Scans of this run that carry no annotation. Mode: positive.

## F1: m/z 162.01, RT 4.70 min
97.96, 51
101.30, 20
106.96, 58
115.97, 50
122.08, 38
122.12, 59
133.98, 100
145.07, 36
148.27, 5
152.96, 52

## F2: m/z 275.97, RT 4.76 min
116.94, 28
131.00, 29
134.94, 28
153.02, 25
158.52, 29
158.76, 26
158.92, 28
161.04, 27
167.91, 32
180.92, 28
191.97, 34
198.93, 71
202.93, 36
207.39, 25
208.89, 37
209.94, 31
216.89, 31
216.94, 93
218.90, 27
225.92, 26
230.93, 31
233.67, 26
234.95, 100
235.96, 34
236.96, 29
251.91, 25
252.81, 39
263.14, 32

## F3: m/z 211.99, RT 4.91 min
49.33, 30
87.94, 22
88.96, 30
99.35, 25
106.97, 37
113.96, 28
115.97, 42
116.47, 34
117.96, 39
119.95, 36
126.88, 11
126.98, 23
127.94, 20
133.98, 100
134.49, 28
142.99, 9
152.94, 35
152.97, 32
158.98, 26
161.95, 29
167.96, 28
168.93, 27
176.91, 10
178.92, 17
185.12, 23
194.91, 66
200.95, 36
212.24, 31

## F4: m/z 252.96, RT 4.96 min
70.68, 20
142.16, 27
146.80, 24
148.43, 28
152.95, 30
154.55, 24
156.92, 30
165.90, 23
166.93, 23
172.99, 20
176.94, 31
177.91, 24
183.92, 20
187.92, 20
198.93, 75
198.95, 23
199.96, 26
212.92, 23
216.94, 100
217.95, 24
218.94, 26
230.93, 21
233.42, 24
234.95, 83
235.94, 28
238.93, 25
249.95, 23
252.95, 45

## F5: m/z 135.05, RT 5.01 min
88.95, 79
97.96, 100
106.96, 66
116.93, 58
116.97, 86
124.97, 83
134.94, 52

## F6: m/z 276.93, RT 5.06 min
134.94, 37
135.94, 38
152.95, 40
170.97, 55
174.98, 30
180.92, 45
180.95, 36
187.11, 42
194.92, 38
197.91, 42
198.93, 95
200.92, 43
209.05, 49
210.92, 47
216.93, 31
216.95, 49
218.94, 32
221.10, 44
226.90, 38
231.04, 43
232.94, 57
234.95, 100
235.95, 36
240.93, 30
242.42, 46
248.94, 32
264.90, 32
273.15, 42

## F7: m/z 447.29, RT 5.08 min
147.08, 17
169.64, 32
195.14, 28
284.19, 21
290.91, 20
293.40, 40
304.89, 17
318.87, 16
329.90, 24
342.43, 26
354.91, 18
366.89, 28
375.48, 26
376.21, 28
380.88, 19
396.85, 20
404.89, 26
413.36, 21
414.86, 21
442.96, 6
445.32, 21
447.29, 100

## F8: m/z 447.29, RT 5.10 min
139.08, 28
206.04, 17
232.93, 23
246.21, 23
254.88, 18
281.07, 16
281.87, 26
282.84, 30
302.05, 20
306.89, 18
308.87, 19
316.40, 19
318.82, 20
318.88, 20
324.49, 24
329.58, 19
332.97, 28
340.88, 25
348.07, 22
359.85, 20
364.85, 31
368.89, 19
372.52, 21
374.84, 19
389.21, 21
417.84, 28
429.22, 17
447.29, 100

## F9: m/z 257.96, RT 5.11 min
56.38, 47
96.26, 52
96.44, 36
117.16, 36
118.93, 36
174.28, 35
176.00, 65
178.99, 49
180.91, 75
186.92, 58
188.02, 47
195.13, 43
197.92, 50
198.94, 84
199.92, 35
200.92, 57
211.02, 35
212.93, 41
216.92, 48
216.94, 38
218.94, 52
232.93, 48
234.94, 69
236.95, 100
241.03, 44
248.93, 47
252.94, 42
256.27, 35

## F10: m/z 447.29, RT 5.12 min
145.10, 16
165.14, 17
202.60, 27
257.07, 7
306.87, 5
318.91, 21
319.89, 30
329.11, 19
345.85, 17
367.87, 10
378.83, 19
394.87, 15
396.82, 12
407.25, 42
410.82, 35
411.32, 11
414.86, 24
416.06, 17
419.18, 26
431.11, 19
436.30, 21
445.24, 16
447.29, 100

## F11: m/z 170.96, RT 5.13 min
66.89, 32
70.66, 14
88.95, 31
100.02, 11
106.96, 23
107.03, 5
115.19, 6
115.43, 9
116.47, 24
116.94, 26
125.99, 25
130.03, 21
134.94, 100
152.96, 34
171.03, 29

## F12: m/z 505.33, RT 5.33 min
121.10, 26
128.95, 25
166.10, 30
181.03, 26
229.01, 30
256.88, 22
282.96, 36
284.87, 29
287.12, 28
332.87, 29
335.88, 21
354.87, 29
360.19, 26
363.19, 22
372.48, 22
376.86, 22
380.82, 32
381.37, 29
391.48, 30
395.81, 28
404.85, 27
411.79, 24
415.27, 21
428.85, 25
453.88, 28
479.23, 26
505.34, 100
505.42, 37

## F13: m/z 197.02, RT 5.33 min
49.93, 21
60.30, 33
61.65, 26
64.09, 45
66.99, 26
75.62, 45
80.16, 37
91.67, 26
106.57, 35
116.93, 23
120.95, 46
122.94, 22
122.95, 31
125.30, 26
133.33, 31
138.95, 100
139.96, 34
140.95, 28
156.96, 95
158.97, 30
166.97, 26
168.93, 42
170.80, 34
170.97, 41
174.97, 51
175.97, 21
176.98, 52
177.06, 36

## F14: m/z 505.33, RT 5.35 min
80.15, 14
147.07, 16
166.48, 13
189.02, 16
191.55, 17
202.09, 14
221.08, 17
260.91, 13
271.39, 18
294.33, 16
308.30, 14
313.20, 15
321.37, 15
326.50, 16
329.89, 14
330.87, 15
366.14, 17
372.37, 14
382.62, 14
393.15, 17
410.83, 17
414.84, 14
447.82, 15
456.81, 14
498.26, 20
503.59, 14
505.28, 15
505.34, 100

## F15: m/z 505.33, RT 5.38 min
74.17, 36
120.72, 21
259.11, 23
271.11, 30
320.19, 27
355.83, 23
365.35, 31
368.89, 29
370.84, 22
373.56, 34
386.88, 27
388.82, 25
390.36, 36
405.25, 25
415.83, 34
418.18, 24
427.87, 24
432.86, 21
436.88, 42
440.10, 20
442.78, 34
444.82, 25
454.54, 34
472.31, 27
477.25, 39
499.71, 20
505.33, 100
505.42, 31

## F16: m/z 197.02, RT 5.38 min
59.05, 23
60.29, 25
89.16, 22
97.47, 26
102.62, 24
111.09, 23
111.96, 25
116.94, 22
117.93, 22
118.96, 19
120.10, 19
120.96, 21
124.98, 19
127.95, 24
138.95, 100
139.08, 25
139.98, 26
140.96, 26
149.39, 25
152.95, 44
156.96, 45
157.96, 25
158.97, 40
162.97, 20
166.47, 22
174.97, 52
175.97, 19
176.99, 22

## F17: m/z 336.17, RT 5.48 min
103.95, 25
118.07, 33
132.08, 31
132.10, 27
150.86, 29
156.08, 29
163.08, 27
181.76, 25
197.94, 28
214.92, 31
218.26, 31
234.17, 25
251.10, 26
254.88, 37
267.13, 31
273.13, 35
276.91, 33
277.91, 29
278.13, 52
279.12, 60
287.12, 29
293.15, 100
294.92, 38
302.92, 29
306.11, 29
308.17, 49
309.18, 29
333.00, 31

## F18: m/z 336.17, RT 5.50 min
74.01, 22
92.69, 20
142.07, 21
158.09, 20
158.98, 18
161.07, 19
162.07, 24
170.06, 19
175.19, 21
212.09, 22
220.98, 21
225.04, 18
232.92, 19
235.11, 21
250.10, 21
258.89, 32
261.10, 21
265.12, 18
278.13, 100
279.12, 20
288.92, 23
289.13, 29
292.14, 21
293.15, 48
308.18, 40
308.23, 23
312.92, 20
314.92, 19

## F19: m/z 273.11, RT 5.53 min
83.99, 5
112.99, 28
136.97, 36
176.89, 42
176.94, 29
180.92, 35
193.98, 9
198.94, 23
207.04, 33
216.94, 45
224.45, 34
225.91, 31
229.43, 29
234.96, 100
239.41, 27
245.40, 31
247.76, 7
269.92, 25

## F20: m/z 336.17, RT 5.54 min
141.80, 18
142.07, 25
146.09, 25
161.07, 44
171.08, 18
175.08, 26
180.58, 18
185.07, 17
188.63, 20
207.94, 17
208.09, 17
213.07, 17
222.11, 17
236.11, 18
261.12, 24
264.11, 24
264.14, 17
265.12, 35
276.15, 25
278.13, 100
292.14, 33
293.15, 46
302.14, 17
305.16, 17
308.18, 93
308.91, 18
309.17, 26
329.94, 19

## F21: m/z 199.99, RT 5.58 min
52.27, 32
58.46, 27
85.85, 23
87.45, 30
98.66, 26
116.93, 33
120.55, 34
120.96, 23
121.77, 31
122.95, 26
136.69, 27
138.95, 100
138.97, 60
138.99, 39
139.95, 56
140.14, 40
140.96, 69
151.95, 23
156.96, 24
156.97, 30
158.96, 26
160.97, 31
163.05, 41
170.06, 32
174.97, 55
177.99, 27
193.46, 30
194.93, 31

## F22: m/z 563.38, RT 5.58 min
101.05, 11
124.08, 12
127.08, 9
165.01, 13
180.10, 15
214.07, 14
225.14, 12
234.47, 20
246.64, 15
335.14, 12
341.96, 11
370.45, 13
374.85, 12
385.24, 12
387.24, 11
437.83, 15
442.85, 9
446.73, 13
454.81, 14
462.20, 11
469.12, 13
492.21, 10
535.33, 10
542.31, 13
544.97, 9
561.37, 11
563.38, 100
563.45, 10

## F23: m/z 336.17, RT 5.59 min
89.00, 21
109.52, 16
130.07, 17
130.27, 19
133.09, 20
135.05, 16
157.07, 16
173.95, 16
217.48, 16
250.13, 25
251.11, 28
261.13, 25
263.27, 17
264.11, 27
276.15, 42
276.91, 17
277.13, 17
278.13, 100
278.16, 19
279.14, 21
285.42, 18
292.14, 35
292.17, 16
293.15, 51
294.94, 16
306.12, 17
308.17, 19
308.23, 28

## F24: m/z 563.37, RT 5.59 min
131.09, 19
152.96, 29
158.10, 27
158.96, 13
199.08, 12
221.13, 22
246.11, 12
263.78, 21
286.90, 13
293.16, 20
318.19, 13
323.79, 15
343.17, 16
352.87, 15
356.54, 23
360.85, 23
372.30, 26
373.45, 21
409.15, 13
419.46, 16
431.05, 12
432.26, 22
440.39, 24
451.95, 17
457.86, 12
467.13, 13
525.95, 19
563.38, 100

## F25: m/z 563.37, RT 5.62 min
152.94, 20
165.09, 19
183.96, 22
205.78, 27
208.42, 16
257.07, 16
266.88, 15
310.18, 26
339.05, 15
339.21, 20
339.85, 22
340.52, 22
351.12, 18
366.01, 18
371.33, 29
373.66, 19
386.84, 16
405.40, 31
410.39, 17
419.83, 26
422.83, 15
424.89, 23
434.87, 17
442.52, 24
453.19, 16
465.81, 18
480.80, 15
563.37, 100

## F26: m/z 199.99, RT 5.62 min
70.44, 19
78.60, 21
96.94, 23
98.49, 17
114.13, 27
115.01, 29
120.95, 26
121.96, 21
122.95, 46
130.97, 19
133.10, 17
134.94, 40
137.97, 19
138.96, 18
139.96, 27
140.95, 21
141.96, 18
143.51, 19
150.96, 26
154.52, 21
156.96, 100
158.97, 58
174.97, 29
174.98, 43
175.98, 26
176.98, 24
178.99, 21
193.00, 26

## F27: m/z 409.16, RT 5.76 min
49.40, 10
85.26, 10
138.42, 16
145.10, 14
194.89, 10
197.47, 13
206.94, 11
212.89, 14
219.08, 13
223.93, 13
232.93, 15
237.09, 16
255.13, 11
265.10, 15
271.11, 11
294.13, 15
303.00, 10
303.69, 15
309.80, 10
322.83, 14
334.86, 12
350.87, 10
354.86, 10
357.08, 11
365.43, 13
372.88, 15
398.18, 13
409.16, 100

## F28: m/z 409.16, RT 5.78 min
87.89, 6
121.08, 6
122.01, 8
155.00, 7
173.03, 8
184.08, 8
202.91, 6
233.77, 9
250.96, 6
260.12, 6
275.04, 6
285.00, 6
289.10, 10
291.00, 6
292.09, 6
312.90, 6
315.72, 8
333.35, 6
338.83, 6
341.00, 8
341.09, 6
341.24, 6
351.86, 6
352.89, 6
357.34, 7
364.85, 6
402.00, 6
409.16, 100

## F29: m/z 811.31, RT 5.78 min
103.25, 3
129.88, 4
158.72, 3
179.61, 3
202.39, 3
207.47, 3
210.99, 3
217.68, 3
221.80, 4
251.60, 3
261.30, 4
315.55, 3
396.44, 3
402.35, 4
409.16, 3
419.30, 3
422.24, 3
424.27, 3
425.13, 100
426.14, 29
426.18, 7
427.14, 13
428.14, 4
429.14, 4
429.16, 4
484.81, 3
563.21, 3
631.69, 3

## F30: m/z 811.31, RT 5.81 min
46.85, 3
68.87, 3
94.05, 3
112.71, 3
136.13, 3
139.17, 3
165.06, 3
186.22, 3
203.41, 3
218.26, 3
267.87, 3
268.98, 4
314.79, 4
326.91, 3
342.36, 3
346.01, 4
405.92, 4
409.16, 5
425.14, 100
425.19, 5
425.90, 3
426.00, 3
426.14, 32
427.14, 15
427.17, 9
428.13, 7
432.81, 3
454.18, 3

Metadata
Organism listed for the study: Actinomyces
Acquired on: maXis
Data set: ICBG Stuffs Upload
Repository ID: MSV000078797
